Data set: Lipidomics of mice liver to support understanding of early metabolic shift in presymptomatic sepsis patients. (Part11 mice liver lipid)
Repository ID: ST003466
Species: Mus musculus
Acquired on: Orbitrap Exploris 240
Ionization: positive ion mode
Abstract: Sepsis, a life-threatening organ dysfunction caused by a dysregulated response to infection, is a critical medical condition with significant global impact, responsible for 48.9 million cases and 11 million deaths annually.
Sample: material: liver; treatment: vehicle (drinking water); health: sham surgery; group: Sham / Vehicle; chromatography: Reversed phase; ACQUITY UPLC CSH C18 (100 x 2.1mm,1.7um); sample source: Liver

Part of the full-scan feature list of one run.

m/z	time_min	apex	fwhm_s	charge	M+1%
759.143	13.47	1.7e5	5	-	-
580.567	13.48	3.9e5	4	1	50
602.548	13.48	3.2e5	4	-	-
1113.625	13.48	2.7e5	5	-	-
920.853	13.48	2.5e5	3	3	118
902.007	13.48	2.4e5	5	-	-
1101.615	13.48	2.4e5	5	-	-
1066.590	13.48	2.2e5	4	-	-
850.269	13.48	2.1e5	5	-	-
940.535	13.48	2.0e5	5	-	-
911.345	13.48	2.0e5	5	3	100
1358.003	13.48	1.7e5	3	-	-
775.725	13.48	1.7e5	4	-	-
891.997	13.48	1.6e5	5	-	-
775.868	13.48	1.6e5	5	-	-
786.307	13.49	1.0e6	3	1	73
990.187	13.49	9.6e5	4	1	81
1026.283	13.49	9.2e5	4	1	87
989.184	13.49	8.2e5	4	-	-
1006.167	13.49	7.4e5	4	1	92
1005.166	13.49	6.9e5	4	-	-
967.211	13.49	3.7e5	3	1	92
930.861	13.49	3.5e5	3	-	-
1125.237	13.49	3.0e5	3	-	-
1101.817	13.49	2.7e5	5	-	-
1124.835	13.49	2.7e5	3	-	-
950.207	13.49	2.6e5	5	-	-
1125.033	13.49	2.5e5	7	-	-
1162.283	13.49	2.5e5	9	-	-
606.582	13.49	2.3e5	3	-	-
808.604	13.49	2.0e5	3	-	-
553.408	13.49	1.8e5	12	-	-
1025.262	13.49	1.8e5	3	-	-
1119.225	13.49	1.7e5	3	-	-
553.459	13.49	1.6e5	5	-	-
1136.842	13.50	2.8e5	3	-	-
1136.439	13.50	2.8e5	3	-	-
1113.425	13.50	2.7e5	4	-	-
1102.016	13.50	2.2e5	5	-	-
1176.289	13.50	2.1e5	5	1	103
817.042	13.50	2.0e5	5	-	-
816.897	13.50	1.9e5	3	-	-
930.691	13.50	1.9e5	6	3	116
1148.252	13.50	1.8e5	4	-	-
911.180	13.50	1.7e5	5	3	136
809.178	13.50	1.7e5	3	-	-
1011.252	13.50	1.6e5	3	-	-
214.918	13.50	1.6e5	8	-	-
686.202	13.50	1.6e5	7	-	-
1118.223	13.50	1.5e5	3	-	-
584.473	13.50	1.5e5	5	-	-
576.535	13.51	5.4e5	7	-	-
590.551	13.51	3.4e5	7	1	50
959.883	13.51	2.0e5	4	3	90
1402.035	13.51	1.7e5	3	-	-
950.373	13.51	1.7e5	3	-	-
226.952	13.51	1.5e5	8	-	-
824.653	13.52	1.0e6	5	1	47
629.512	13.52	8.9e5	4	1	36
569.433	13.52	8.1e5	10	1	36
624.556	13.52	6.5e5	5	1	47
969.732	13.52	3.8e5	7	1	32
862.288	13.52	3.4e5	3	-	-
645.486	13.52	3.2e5	4	1	50
806.608	13.52	3.2e5	7	-	-
730.575	13.52	3.0e5	5	1	56
850.670	13.52	2.6e5	7	1	76
1136.640	13.52	2.5e5	3	-	-
475.415	13.52	2.5e5	7	-	-
930.221	13.52	1.9e5	3	-	-
1182.876	13.52	1.9e5	5	-	-
798.638	13.52	1.5e5	4	-	-
239.149	13.52	1.4e5	6	-	-
952.301	13.53	8.2e5	4	1	80
817.189	13.53	4.8e5	4	1	64
980.333	13.53	4.6e5	3	1	78
964.780	13.53	3.1e5	10	-	-
1159.859	13.53	2.5e5	5	-	-
945.200	13.53	2.5e5	3	1	91
940.700	13.53	2.1e5	6	-	-
1159.658	13.53	1.9e5	4	-	-
998.292	13.53	1.7e5	3	1	95
833.480	13.53	1.6e5	4	-	-
714.603	13.54	1.3e6	4	1	50
728.619	13.54	7.1e5	4	1	49
614.551	13.54	5.9e5	3	1	39
563.444	13.54	4.9e5	3	1	35
586.519	13.54	2.7e5	3	-	-
979.395	13.54	2.5e5	3	-	-
541.461	13.54	2.3e5	3	-	-
742.634	13.54	2.1e5	3	-	-
577.539	13.54	1.9e5	7	-	-
600.537	13.54	1.9e5	3	-	-
979.563	13.54	1.6e5	3	-	-
579.417	13.54	1.5e5	3	-	-
774.566	13.54	1.5e5	4	-	-
712.585	13.56	4.4e5	3	1	52
523.451	13.56	4.0e5	4	1	45
1058.256	13.56	2.4e5	5	-	-
889.232	13.56	2.4e5	3	-	-
220.935	13.56	2.3e5	11	-	-
936.751	13.56	2.1e5	8	-	-
331.248	13.56	2.0e5	7	-	-
994.347	13.57	1.3e6	4	1	83
1012.266	13.57	1.2e6	3	-	-
989.246	13.57	6.5e5	3	-	-
1005.167	13.57	6.0e5	3	-	-
717.543	13.57	4.7e5	3	-	-
1059.256	13.57	2.8e5	5	1	87
753.441	13.57	2.5e5	3	-	-
733.516	13.57	2.5e5	3	-	-
274.274	13.57	1.7e5	10	-	-
533.280	13.57	1.6e5	8	-	-
992.811	13.57	1.5e5	5	-	-
1038.320	13.58	6.5e5	3	-	-
1008.352	13.58	6.5e5	3	1	97
655.527	13.58	5.4e5	3	-	-
388.254	13.58	1.9e5	8	-	-
709.514	13.59	1.4e6	33	1	38
693.538	13.59	7.3e5	6	-	-
1138.251	13.59	5.5e5	9	1	63
792.634	13.59	3.6e5	4	-	-
780.590	13.60	1.2e6	4	1	39
903.654	13.60	1.0e6	5	1	61
688.584	13.60	9.4e5	8	-	-
701.409	13.60	6.3e5	17	-	-
694.546	13.60	5.3e5	3	-	-
299.061	13.60	4.7e5	5	-	-
716.618	13.60	3.6e5	2	-	-
883.654	13.60	3.1e5	4	-	-
800.652	13.61	1.5e6	5	1	56
1187.352	13.61	1.5e6	5	-	-
1148.157	13.61	1.5e6	3	-	-
1148.493	13.61	1.4e6	3	-	-
359.029	13.61	9.2e5	3	-	-
826.668	13.61	7.5e5	4	-	-
890.663	13.61	6.7e5	5	-	-
1112.291	13.61	6.5e5	3	-	-
355.070	13.61	5.7e5	3	-	-
285.009	13.61	5.3e5	4	-	-
978.761	13.61	5.1e5	6	-	-
338.342	13.61	4.8e5	20	-	-
227.451	13.61	4.6e5	5	-	-
965.623	13.61	4.1e5	5	-	-
268.978	13.61	4.0e5	5	-	-
684.203	13.61	3.9e5	58	-	-
739.887	13.61	3.6e5	6	-	-
537.535	13.61	3.4e5	8	-	-
710.395	13.61	3.2e5	6	-	-
616.463	13.61	3.1e5	7	-	-
1167.256	13.62	1.4e6	4	-	-
1173.338	13.62	1.3e6	3	-	-
790.632	13.62	1.3e6	4	1	50
1113.289	13.62	1.0e6	4	-	-
825.622	13.62	9.1e5	2	-	-
897.635	13.62	8.3e5	5	-	-
1194.220	13.62	6.3e5	5	-	-
1196.220	13.62	5.5e5	6	1	90
748.547	13.62	4.1e5	5	-	-
426.320	13.62	3.5e5	5	-	-
804.486	13.62	3.4e5	6	-	-
614.409	13.62	2.3e5	15	-	-
1252.284	13.63	4.8e5	7	1	61
1250.283	13.63	3.8e5	12	-	-
540.446	13.63	2.4e5	7	-	-
1134.254	13.64	1.5e6	5	1	98
693.568	13.64	8.8e5	3	-	-
953.301	13.64	2.8e5	3	-	-
814.284	13.65	1.2e6	4	1	76
1191.314	13.65	8.9e5	4	1	114
628.587	13.65	8.2e5	3	1	38
1175.978	13.65	4.2e5	3	1	55
659.483	13.65	4.0e5	3	1	61
1253.942	13.65	3.6e5	2	-	-
653.467	13.65	3.1e5	3	-	-
839.629	13.65	2.3e5	7	-	-
1164.282	13.66	3.8e5	4	1	70
615.571	13.66	3.3e5	6	-	-
1162.281	13.66	2.9e5	3	1	92
651.532	13.66	2.4e5	3	-	-
245.100	13.66	1.7e5	15	-	-
1190.319	13.67	7.0e5	3	-	-
684.240	13.67	5.7e5	4	1	58
1132.273	13.67	3.3e5	3	1	86
1186.018	13.68	1.4e6	3	1	94
742.282	13.68	7.0e5	3	1	75
639.659	13.68	1.5e5	9	-	-
742.630	13.68	1.5e5	3	-	-
1443.257	13.70	5.7e5	3	1	93
1386.193	13.70	4.5e5	6	1	114
782.608	13.70	3.5e5	5	1	48
756.592	13.70	1.9e5	3	-	-
595.530	13.71	9.8e5	5	1	32
668.617	13.71	9.6e5	5	1	49
313.274	13.71	7.5e5	6	-	-
1442.255	13.71	3.4e5	5	-	-
747.469	13.71	2.9e5	5	1	65
1229.011	13.71	2.3e5	3	-	-
1280.961	13.71	2.1e5	3	-	-
350.254	13.71	1.7e5	16	-	-
